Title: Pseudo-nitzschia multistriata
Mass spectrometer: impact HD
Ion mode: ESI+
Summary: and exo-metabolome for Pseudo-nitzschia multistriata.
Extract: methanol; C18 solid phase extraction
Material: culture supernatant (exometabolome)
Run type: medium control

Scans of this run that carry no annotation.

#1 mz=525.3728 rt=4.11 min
#m/z	Height
525.3729	100
523.3579	13
353.2152	3
325.1849	2
117.0155	2
211.1073	2
523.5978	2
151.0799	2
119.0468	2
363.2370	1
522.5989	1
355.2692	1
399.3008	1
522.3770	1

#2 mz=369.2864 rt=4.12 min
#m/z	Height
369.2860	100
309.2622	21
310.2959	8
367.2744	6
121.0618	6
95.0433	5
228.2466	4
145.0660	3
324.3125	3
149.1005	3
109.0616	3
105.0291	3
81.0252	3
83.0407	3

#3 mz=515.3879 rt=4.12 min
#m/z	Height
515.3870	100
513.3672	26
89.0149	7
133.0530	6
119.0483	6
492.3591	5
205.0947	4
128.0326	4
237.0871	4
243.0065	4
197.0505	4
125.0577	4
512.3840	3
144.0157	3

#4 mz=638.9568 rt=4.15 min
#m/z	Height
637.4054	100
117.0521	54
175.1036	37
501.2379	31
283.0920	27
115.0378	25
233.1527	22
389.2444	19
447.2869	19
505.3313	18
563.3769	16
186.0973	15
157.0726	14
291.1997	13

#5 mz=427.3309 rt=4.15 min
#m/z	Height
427.3311	100
425.3154	46
144.0131	10
155.0384	6
380.3783	5
284.2789	5
195.0760	5
110.0280	5
95.0419	4
81.0241	4
133.0655	4
240.2106	4
425.2057	4
149.0652	3

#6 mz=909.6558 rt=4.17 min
#m/z	Height
909.6550	100
907.6399	3
173.1244	2
115.0729	1

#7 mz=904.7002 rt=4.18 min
#m/z	Height
173.1242	100
115.0732	46
231.1725	27
904.6999	25
117.0529	17
175.1041	12
174.1288	11
233.1536	6
133.0495	5
116.0767	5
289.2219	4

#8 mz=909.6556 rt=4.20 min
#m/z	Height
909.6548	100
907.6387	33
173.1237	1
113.0207	1

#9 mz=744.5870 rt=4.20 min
#m/z	Height
133.0500	100
177.0830	52
89.0155	43
744.5868	31
727.5585	17
117.0521	12
313.2965	10
225.2347	10
221.1156	10
741.5149	9
742.4666	9
741.4453	9
85.0574	7
97.0594	7

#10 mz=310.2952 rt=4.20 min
#m/z	Height
310.2950	100
71.9961	41
114.0523	21
128.0705	18
142.0885	15
156.1061	11
170.1232	8
184.1419	5
254.2298	4
100.0343	4
83.0400	4
198.1595	3
226.1935	3
268.2436	3

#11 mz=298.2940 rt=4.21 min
#m/z	Height
298.2950	100
130.0857	21
296.2786	12
102.0512	6
200.2095	5
123.0431	4
139.0397	4
242.2288	3
109.0607	3
121.0632	3
149.0615	3
98.0187	2
147.0452	2
116.0687	2

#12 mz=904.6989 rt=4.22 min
#m/z	Height
173.1235	100
133.0500	88
465.3152	75
89.0166	75
461.3162	49
177.0821	48
115.0722	47
117.0530	43
902.6856	31
904.7019	27
901.5682	26
901.6186	25
901.4867	22
174.1278	21

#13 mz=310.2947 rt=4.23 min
#m/z	Height
310.2953	100
71.9965	43
142.0888	19
114.0519	17
128.0700	16
156.1072	11
184.1417	8
198.1596	7
170.1236	7
100.0334	6
226.1904	5
97.0581	4
109.0617	4
212.1745	3

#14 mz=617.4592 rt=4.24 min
#m/z	Height
617.4595	100
310.2951	6
540.0027	4
615.4429	3
558.0151	2
477.9790	1
455.9792	1
311.2977	1
614.4188	1
393.9595	1
475.9880	1
413.9654	1
375.2043	1
415.9675	1

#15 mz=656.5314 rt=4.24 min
#m/z	Height
653.4481	100
653.4023	90
133.0504	79
361.2224	64
654.4043	63
89.0165	51
299.1831	49
81.0238	37
185.1255	36
115.0358	31
117.0522	30
235.1079	28
639.5108	28
119.0439	28

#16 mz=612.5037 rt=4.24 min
#m/z	Height
355.0580	100
609.3376	72
133.0504	55
284.9911	53
610.3426	45
361.2224	45
89.0151	39
359.0163	37
223.0402	34
609.4265	33
610.4114	32
225.0224	27
299.0444	27
356.0601	26

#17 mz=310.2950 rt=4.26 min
#m/z	Height
310.2952	100
71.9961	59
114.0520	20
142.0883	20
128.0702	17
83.0406	9
170.1237	9
156.1055	8
184.1427	6
100.0336	6
295.2114	4
256.2450	4
111.0788	4
95.0403	4

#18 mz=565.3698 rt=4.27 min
#m/z	Height
565.3693	100
563.3845	18
562.3747	3
119.0458	3
562.4057	2
268.1525	2
123.0813	2
355.2668	2
282.2581	2
97.0216	2
121.0656	2
95.0421	1
361.2217	1
217.0824	1

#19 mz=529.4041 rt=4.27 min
#m/z	Height
529.4039	100
527.3906	17
527.3192	3
526.3809	2
183.0742	2
119.0509	2
137.0622	2
137.0972	2
526.3356	2
145.0271	2
139.0381	1
526.2925	1
391.2005	1
237.0879	1

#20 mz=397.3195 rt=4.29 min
#m/z	Height
397.3194	100
357.1353	14
228.2453	4
358.1387	4
109.0231	2
379.3004	2
338.3330	1
200.2118	1
133.0656	1
209.0503	1
193.0571	1
144.0116	1
395.2643	1
124.0504	1

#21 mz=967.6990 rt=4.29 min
#m/z	Height
967.6982	100
965.6832	4
115.0736	2
173.1241	2
117.0519	1
174.1261	1

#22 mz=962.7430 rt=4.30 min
#m/z	Height
173.1244	100
115.0731	42
962.7442	25
231.1741	21
117.0523	20
174.1272	10
175.1038	10
233.1552	7
101.0543	5

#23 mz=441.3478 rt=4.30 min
#m/z	Height
441.3487	100
438.4971	13
439.3397	8
237.0863	6
439.4998	5
141.0923	4
357.1343	4
161.1024	4
123.0046	4
255.1023	4
109.0275	3
439.2151	3
209.0542	3
361.2184	3

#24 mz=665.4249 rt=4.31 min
#m/z	Height
665.4283	100
495.2651	18
663.2447	17
663.4462	17
662.4736	15
471.1277	12
115.0488	10
608.1843	9
496.2621	8
520.1231	8
551.3246	7
663.3641	7
151.0807	6
197.0534	6

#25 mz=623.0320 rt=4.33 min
#m/z	Height
623.0309	100
540.0023	86
477.9854	33
558.0134	28
475.9873	19
393.9614	18
455.9785	15
541.0034	13
621.4238	12
331.9386	11
413.9706	11
415.9632	9
351.9475	6
559.0131	6

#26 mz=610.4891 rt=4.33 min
#m/z	Height
311.2790	100
312.2827	20
607.3999	9
283.2463	9
608.3972	8
133.0498	6
607.4584	4

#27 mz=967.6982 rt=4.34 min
#m/z	Height
967.6982	100
965.6871	14
964.5613	9
965.5900	7
965.5307	6
144.0219	4
309.1548	4
490.2285	4
209.1680	4

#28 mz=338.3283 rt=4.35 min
#m/z	Height
256.2435	100
257.2467	17
338.3287	15

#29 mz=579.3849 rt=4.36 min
#m/z	Height
579.3839	100
577.3923	38
576.3931	13
443.2372	8
369.2882	8
247.1117	7
123.0414	7
144.0141	6
205.1343	6
123.0044	5
207.1131	5
577.5082	5
177.0965	5
207.1478	5

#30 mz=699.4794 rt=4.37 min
#m/z	Height
699.4802	100
117.0524	9
175.1033	8
389.2409	7
447.2868	5
233.1523	5
563.3706	5
186.0966	5
697.4556	4
696.4590	4
697.4173	4
505.3285	4
331.1949	3
177.0832	3

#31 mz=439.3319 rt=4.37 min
#m/z	Height
305.1984	100
287.1859	53
439.3335	24
306.2027	10
437.2258	10
219.1561	9
118.9788	7
144.0132	6
357.1370	6
137.0982	6
288.1912	5
109.0618	4
437.3176	4

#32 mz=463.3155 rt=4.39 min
#m/z	Height
327.1823	100
328.1862	22
461.3166	14
108.9857	14
158.9768	8
463.3171	5
329.1837	4

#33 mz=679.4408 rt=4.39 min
#m/z	Height
679.4435	100
551.3306	15
677.4642	14
495.2613	14
607.3896	12
677.3596	9
676.4372	6
133.0511	5
663.4600	5
119.0481	5
413.2578	5
179.0795	5
496.2669	4
608.3895	4

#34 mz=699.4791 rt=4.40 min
#m/z	Height
699.4788	100
697.4678	13
117.0527	7
447.2891	7
389.2393	7
505.3329	6
233.1513	5
115.0366	5
563.3732	5
696.4728	5
697.3430	5
679.4612	4
311.1318	4
621.4263	4

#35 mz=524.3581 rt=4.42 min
#m/z	Height
524.3574	100
521.3752	7
173.1222	5
115.0741	4
522.3779	3
522.5953	2
231.1736	2
195.0706	1
371.2326	1
429.2700	1
135.0646	1
387.2614	1
506.3355	1
522.2938	1

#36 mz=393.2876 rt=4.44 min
#m/z	Height
148.9909	100
391.2350	17
391.2863	12
335.1689	11
109.0612	10
391.1987	8
179.0398	8
137.0638	8
133.0541	8
95.0422	7
149.9937	7
191.1474	7
149.0989	7
235.1109	6

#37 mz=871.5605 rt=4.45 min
#m/z	Height
871.5599	100
868.6137	3
869.6062	2
278.2027	1
233.1673	1
869.5235	1
867.6050	1
147.0434	1
133.0492	1
234.1750	1
102.9978	1
115.0370	1

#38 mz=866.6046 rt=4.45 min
#m/z	Height
866.6084	100
277.1982	81
233.1664	57
379.2398	33
175.0674	25
121.0283	23
147.0456	23
321.2281	23
259.1847	21
165.0605	20
133.0502	19
86.9997	16
278.2011	15
234.1687	14

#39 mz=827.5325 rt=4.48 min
#m/z	Height
827.5330	100
331.0865	13
575.3002	6
521.4130	4
255.2108	3
227.1784	3
209.1657	3
237.1987	2
147.0324	2
825.5773	2
824.5635	2
825.5298	2
433.2397	2
277.1957	1

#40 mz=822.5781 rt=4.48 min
#m/z	Height
822.5843	100
277.1979	73
233.1659	60
237.1983	56
379.2375	46
191.1517	41
227.1791	40
147.0315	39
165.0614	35
820.5302	29
255.2124	28
131.0336	28
819.5660	27
86.9995	26

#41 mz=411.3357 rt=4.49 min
#m/z	Height
411.3361	100
371.1526	38
312.3092	13
372.1548	8
109.0616	3
389.1666	3
97.0603	3
109.0209	2
181.0540	2
323.1700	2
369.1363	2
333.1376	2
195.0747	2
123.0437	2

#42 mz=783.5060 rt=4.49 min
#m/z	Height
783.5062	100
780.6418	1
780.5578	1
781.6409	1
781.5526	1
277.2002	1
233.1689	1

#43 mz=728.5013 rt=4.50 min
#m/z	Height
728.5006	100
685.4376	14
117.0519	11
447.2859	7
686.4485	6
621.4182	6
505.3313	6
175.1028	5
233.1534	5
563.3798	5
389.2418	4
313.1834	4
115.0369	3
726.4906	3

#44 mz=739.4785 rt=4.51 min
#m/z	Height
739.4794	100
737.5150	1
467.1794	1
736.5246	1

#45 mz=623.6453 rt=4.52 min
#m/z	Height
622.0294	100
312.3111	40
540.0031	13
313.3144	9
558.0146	5
477.9862	4

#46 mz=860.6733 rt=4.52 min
#m/z	Height
133.0502	100
89.0160	56
177.0833	50
860.6713	33
843.6430	13
563.3724	13
117.0522	12
341.3292	11
161.0853	11
85.0569	10
111.0772	9
427.2427	9
221.1154	9
134.0541	8

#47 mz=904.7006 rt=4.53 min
#m/z	Height
563.3702	100
427.2397	81
133.0516	34
821.6055	29
564.3727	26
428.2460	20
89.0159	17
367.1603	16
361.2241	15
728.5048	15
117.0536	14
103.0335	13
123.0073	13
147.0708	12

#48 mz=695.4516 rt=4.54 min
#m/z	Height
695.4512	100
419.2314	1
375.2038	1

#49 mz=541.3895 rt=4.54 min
#m/z	Height
387.2462	100
373.2298	56
405.2578	26
187.0146	25
141.0566	25
388.2498	21
109.0249	17
374.2333	16
201.1408	16
159.0153	9
359.2500	8
127.0383	7
110.0321	7
327.2213	7

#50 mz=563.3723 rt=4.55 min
#m/z	Height
427.2408	100
428.2438	24
259.0417	17
563.3721	11
429.2415	7

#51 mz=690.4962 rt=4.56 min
#m/z	Height
277.1977	100
209.0917	95
233.1686	94
267.1038	81
177.0618	67
379.2364	67
121.0265	61
165.0607	56
449.2090	47
149.0636	40
321.2298	35
221.0932	28
239.1060	24
135.0446	24

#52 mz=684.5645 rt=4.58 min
#m/z	Height
133.0508	100
89.0155	67
177.0839	47
473.2871	28
411.1542	25
681.4139	24
505.3142	22
487.3033	21
547.2857	18
682.4175	16
667.5334	12
85.0562	12
415.2480	12
684.5662	11

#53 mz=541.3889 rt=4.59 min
#m/z	Height
387.2450	100
373.2307	33
539.4252	26
141.0573	25
388.2506	23
187.0137	22
109.0245	21
259.0956	19
405.2594	17
389.2487	14
201.1413	13
159.0160	12
127.0376	11
374.2321	9

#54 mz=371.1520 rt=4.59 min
#m/z	Height
371.1514	100
368.4138	32
369.4182	14
369.2887	13
181.0569	5
242.9814	4
209.0530	4
144.0132	3
237.0864	3
147.0840	3
149.0987	3
251.1074	2
109.0605	2
324.3161	2

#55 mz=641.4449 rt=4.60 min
#m/z	Height
473.2873	100
487.3038	96
209.0919	44
505.3145	41
149.0631	39
177.0618	36
441.2591	29
474.2919	28
241.0856	26
488.3070	25
459.3076	23
121.0634	21
201.1413	21
427.2798	19

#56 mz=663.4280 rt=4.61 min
#m/z	Height
527.2973	100
663.4271	32
528.3010	28
359.1014	20
529.2992	8
465.2935	5

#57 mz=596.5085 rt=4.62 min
#m/z	Height
133.0513	100
255.1363	79
593.4305	78
310.2953	71
171.1089	68
593.3798	59
89.0154	56
594.3633	55
594.3973	48
594.4287	47
311.3021	39
513.4037	35
143.0750	30
177.0873	29

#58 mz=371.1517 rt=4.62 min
#m/z	Height
371.1521	100
368.4120	30
369.4156	14
369.2875	5
242.9806	3
312.3099	3
193.0563	3
83.0398	3
161.0650	3
177.0670	2
209.0555	2
223.0676	2
135.0461	2
302.0198	2

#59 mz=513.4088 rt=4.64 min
#m/z	Height
513.4089	100
511.3925	20
255.1351	1
139.0435	1

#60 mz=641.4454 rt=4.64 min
#m/z	Height
473.2885	100
487.3040	74
209.0928	44
149.0628	42
505.3159	37
177.0621	35
474.2919	28
459.3082	27
441.2587	24
488.3080	21
181.0939	20
227.1060	17
201.1421	15
255.1036	15

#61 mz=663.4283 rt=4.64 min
#m/z	Height
527.2980	100
663.4291	34
528.3008	30
359.1003	24
529.2988	9
660.5120	9
195.0375	4
182.0266	4

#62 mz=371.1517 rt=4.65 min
#m/z	Height
371.1518	100
368.4132	40
369.4158	12
369.2913	8
125.0600	5
95.0426	5
201.9354	3
199.9390	3
123.0783	3
151.1165	3
221.0913	3
121.0637	2
127.0366	2
170.0531	2

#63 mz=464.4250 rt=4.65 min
#m/z	Height
89.0158	100
133.0502	63
195.0959	36
308.1862	25
461.3344	18
85.0581	17
159.1057	16
124.0473	16
151.0647	15
111.0776	15
144.0120	15
173.0440	14
177.0860	13
123.0751	13

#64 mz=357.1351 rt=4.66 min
#m/z	Height
357.1355	100
355.2709	16
354.3628	14
285.2792	6
355.3627	5
121.0270	4
228.9672	4
107.0098	4
149.0603	4
139.0411	3
81.0241	3
123.0085	3
320.2502	3
183.0469	3

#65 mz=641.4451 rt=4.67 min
#m/z	Height
473.2870	100
441.2588	56
487.3030	51
177.0616	38
209.0925	34
149.0633	34
201.1415	29
505.3152	29
474.2908	24
181.0939	20
459.3092	18
227.1047	17
287.1311	17
121.0640	16

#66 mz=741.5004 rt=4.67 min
#m/z	Height
573.3443	100
587.3610	91
541.3154	90
605.3707	45
277.1252	41
574.3476	40
588.3629	38
495.3079	36
559.3636	34
527.3360	32
217.0975	31
513.3195	28
309.1554	28
249.1270	27

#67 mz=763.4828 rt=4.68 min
#m/z	Height
627.3539	100
763.4833	72
628.3572	35
761.5773	32
459.1590	24
629.3588	11
595.2982	5
460.1659	5
365.1799	4

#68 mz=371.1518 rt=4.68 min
#m/z	Height
371.1513	100
368.4122	57
369.4177	32
199.9381	26
200.9399	11
201.9332	10
369.2899	9
165.9468	7
166.9543	6
369.1413	6
209.0499	6
177.1344	5
295.1393	5
242.9826	5

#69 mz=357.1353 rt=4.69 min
#m/z	Height
357.1326	100
355.2685	12
121.0616	5
149.0981	4
123.0030	4
81.0235	4
151.1154	4
185.0863	4
107.0447	3
355.3552	3
109.0243	3
285.1351	3
121.0247	3
124.0033	3

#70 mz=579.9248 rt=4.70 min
#m/z	Height
173.1243	100
115.0734	49
231.1725	21
117.0525	14
577.3923	12
174.1274	12
429.2762	11
175.1051	11
311.2040	10
578.4223	10
371.2341	7
369.2480	7
387.2639	6
347.2633	6

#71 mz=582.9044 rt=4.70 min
#m/z	Height
582.9041	100
581.3881	7
173.1234	6
115.0730	5
311.2055	2
371.2282	2
429.2757	2
580.4251	2
231.1713	1
389.2426	1
581.2870	1
485.3360	1
117.0525	1
195.0682	1

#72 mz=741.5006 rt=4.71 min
#m/z	Height
573.3444	100
587.3607	62
541.3171	61
605.3704	40
574.3456	32
277.1270	28
309.1538	28
527.3348	25
495.3111	25
559.3625	23
217.0970	20
588.3643	20
542.3238	19
249.1275	19

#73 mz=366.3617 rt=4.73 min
#m/z	Height
284.2774	100
285.2804	20
366.3616	18

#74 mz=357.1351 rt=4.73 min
#m/z	Height
357.1349	100
355.2718	13
163.0798	4
103.0332	3
179.0779	3
217.0832	3
165.0600	3
102.0891	3
121.0266	3

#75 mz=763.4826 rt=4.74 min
#m/z	Height
627.3533	100
763.4830	93
628.3574	37
459.1610	31
761.5714	16
629.3569	12
595.2910	7
295.0949	5
460.1664	5

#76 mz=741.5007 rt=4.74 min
#m/z	Height
573.3457	100
541.3186	78
574.3461	38
587.3596	32
605.3710	31
542.3211	30
495.3126	29
277.1260	29
295.1355	23
217.0983	21
249.1293	19
559.3637	19
309.1539	18
527.3365	16

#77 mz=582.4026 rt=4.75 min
#m/z	Height
582.4016	100
579.4184	19
580.4197	10
173.1222	6
579.4615	6
579.2932	5
124.0499	5
149.0612	5
413.2628	5
446.2955	4
97.0582	4
371.2242	4
227.1085	4
337.1553	4

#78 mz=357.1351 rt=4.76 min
#m/z	Height
357.1357	100
355.2714	25
121.0645	6
111.0045	6
81.0252	6
355.1375	5
237.1251	5
123.0416	5
149.0999	5
137.0580	4
121.0228	4
318.9133	4
91.0115	4
102.0524	4

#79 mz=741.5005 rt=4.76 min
#m/z	Height
573.3466	100
541.3170	78
574.3446	33
605.3702	30
587.3636	30
542.3205	29
495.3098	24
277.1240	24
295.1383	20
527.3359	20
739.4648	20
249.1270	18
575.3463	18
309.1556	18

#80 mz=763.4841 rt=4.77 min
#m/z	Height
763.4854	100
627.3549	88
628.3575	39
761.5771	29
459.1603	22
629.3552	10
760.5401	9
351.1678	8
391.2727	7
102.0875	7
595.2947	6
460.1653	6
259.0403	5
323.1412	5

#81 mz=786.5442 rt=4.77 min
#m/z	Height
786.5441	100
117.0525	14
175.1042	10
505.3313	9
233.1542	8
447.2838	8
122.0594	8
389.2386	8
186.0961	8
563.3744	6
157.0712	4
124.0503	4
783.4786	4
331.1959	4

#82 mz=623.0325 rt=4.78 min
#m/z	Height
623.0322	100
540.0038	92
558.0139	31
477.9826	29
393.9618	28
621.4182	18
455.9817	16
415.9642	15
475.9884	15
331.9401	12
413.9707	11
541.0060	10
351.9499	6
457.9708	5

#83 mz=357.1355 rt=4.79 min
#m/z	Height
357.1351	100
142.9051	43
355.1437	40
355.2684	30
103.0320	11
177.1027	10
275.1789	8
121.0280	8
197.0501	6
97.0215	6
328.0748	5
137.0649	5

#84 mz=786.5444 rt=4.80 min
#m/z	Height
786.5446	100
117.0534	10
175.1026	7
389.2414	6
186.0959	6
447.2868	6
233.1539	6
563.3773	6
679.4610	6
505.3352	5
621.4214	5
157.0727	5
122.0582	4
115.0356	4

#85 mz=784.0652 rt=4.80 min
#m/z	Height
175.1028	100
117.0527	83
122.0586	62
115.0358	60
389.2400	56
447.2843	55
186.0972	53
233.1515	52
621.4150	46
563.3791	41
505.3336	41
679.4626	40
291.2007	39
157.0886	35

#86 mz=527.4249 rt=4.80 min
#m/z	Height
527.4247	100
525.4105	8
525.2844	3
237.0870	3
357.1324	2
524.4339	1
181.0524	1
123.0037	1
163.0434	1
355.1355	1
197.0549	1
525.2194	1
237.1246	1
525.3438	1

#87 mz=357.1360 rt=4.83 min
#m/z	Height
142.9046	100
355.1405	100
357.1349	98
355.2664	25
275.1744	15
123.0417	10
355.2097	9
87.9775	8
137.0596	8
133.0655	7
191.0747	5
149.0641	5

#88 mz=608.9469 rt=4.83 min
#m/z	Height
607.3737	100
173.1242	63
115.0724	37
231.1724	28
117.0523	16
174.1278	13
429.2747	11
371.2308	10
369.2472	10
606.4131	9
175.1050	9
487.3224	8
289.2211	8
233.1500	8

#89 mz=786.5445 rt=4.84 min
#m/z	Height
786.5468	100
784.5442	17
783.5436	14
124.0482	13
117.0529	12
122.0592	11
389.2425	10
679.4629	10
621.4183	8
175.1032	8
563.3745	8
607.3936	7
784.5977	7
505.3288	7

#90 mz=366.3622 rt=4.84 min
#m/z	Height
83.0389	100
366.3573	99
284.2750	81
179.0399	78
109.0625	71
97.0240	60
123.0429	52
324.3081	42
97.0602	41
137.0211	40
137.0980	37
137.0598	37
149.0984	37
111.0414	34

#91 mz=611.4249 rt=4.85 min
#m/z	Height
611.4244	100
173.1251	9
115.0724	4
231.1731	2
609.3708	2
609.4663	2
174.1283	1
117.0513	1
185.1069	1
435.3356	1
608.3822	1
445.3080	1
427.2933	1
387.2590	1
